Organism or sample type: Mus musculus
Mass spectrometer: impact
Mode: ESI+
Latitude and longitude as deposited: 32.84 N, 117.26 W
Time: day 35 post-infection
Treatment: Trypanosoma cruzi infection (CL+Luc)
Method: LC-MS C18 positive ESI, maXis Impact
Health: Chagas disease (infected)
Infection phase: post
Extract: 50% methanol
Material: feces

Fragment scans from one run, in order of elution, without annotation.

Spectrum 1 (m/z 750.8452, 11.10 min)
strong (>30%): 750.847
medium (5-30%): 117.095 446.286 447.294 467.309 475.307 504.328 505.333 563.375 679.460 737.503
weak (<5%): 99.085 175.136 380.249 388.245 389.253 405.246 409.268 417.266 438.290 533.349 621.419

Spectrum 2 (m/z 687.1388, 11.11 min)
strong (>30%): 687.138
medium (5-30%): 380.249 389.253 409.269 438.290 447.294 467.310 496.331 505.335 525.353 563.377 621.418 679.461
weak (<5%): 117.095 175.136 186.128 409.770 438.792 467.812 496.833 554.375 680.464

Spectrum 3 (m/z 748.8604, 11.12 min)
strong (>30%): 117.094 157.126 175.136 233.178 389.254 409.269 438.291 446.287 447.293 475.309 496.331 504.327 505.335 533.349 563.378 621.417 679.459 695.460 737.505 745.505 745.841 746.176

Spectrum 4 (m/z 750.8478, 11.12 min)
strong (>30%): 750.848
medium (5-30%): 117.094 417.267 447.294 467.312 475.309 504.328 621.418 737.502
weak (<5%): 157.126 175.136 380.248 388.246 389.252 409.269 438.293 446.287 505.335 533.351 562.372 563.377 679.461

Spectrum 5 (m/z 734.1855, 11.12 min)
strong (>30%): 730.830 731.165 731.499 731.839
medium (5-30%): 117.095 175.136 409.271 419.262 424.272 447.294 453.296 477.305 482.315 505.336 511.337 563.379 621.419 651.433 679.456 686.807 687.138 687.474

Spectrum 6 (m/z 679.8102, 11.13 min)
strong (>30%): 99.085 117.095 175.136 186.128 233.178 313.202 380.250 389.254 409.270 438.290 447.295 467.312 496.333 505.335 525.352 563.378 621.421
medium (5-30%): 115.079 157.126 351.227 467.815 554.375

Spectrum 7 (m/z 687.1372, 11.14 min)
strong (>30%): 687.137
medium (5-30%): 380.248 389.252 409.269 438.289 447.293 467.310 496.331 505.335 563.376 621.418 679.459
weak (<5%): 117.095 175.136 313.200 409.769 438.792 467.812 496.833 525.352 554.372 680.463

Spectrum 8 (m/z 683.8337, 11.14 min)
strong (>30%): 117.095 175.136 313.201 380.247 389.252 409.268 409.770 438.290 438.790 447.293 467.310 467.812 496.331 505.334 525.352 554.372 563.376 621.418 679.459 680.462
medium (5-30%): 371.241 496.832

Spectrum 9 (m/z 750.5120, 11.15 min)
strong (>30%): 750.512
weak (<5%): 99.084 117.094 175.136 389.251 405.247 409.268 417.265 438.290 446.288 447.293 467.310 475.307 504.330 505.335 533.349 562.371 563.375 621.418 679.460 695.454 737.501

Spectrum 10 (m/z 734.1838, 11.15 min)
strong (>30%): 117.095 175.136 389.252 409.267 424.273 438.290 447.295 453.293 467.310 482.314 505.335 563.377 621.418 679.458 687.138 709.470 730.829 731.164 731.497
medium (5-30%): 157.126 686.806 731.837

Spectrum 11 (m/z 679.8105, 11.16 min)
strong (>30%): 117.095 157.125 175.136 186.127 233.178 380.249 389.252 409.269 438.289 447.294 467.311 496.330 505.334 525.351 563.374 621.418
medium (5-30%): 115.079 313.200 331.212 438.792 467.814 554.373

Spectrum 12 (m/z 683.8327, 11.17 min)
strong (>30%): 117.094 175.136 313.200 371.242 380.248 389.251 409.268 409.770 438.289 438.791 447.293 467.310 467.811 496.330 496.832 505.335 525.351 554.373 563.375 621.418 679.459 680.463
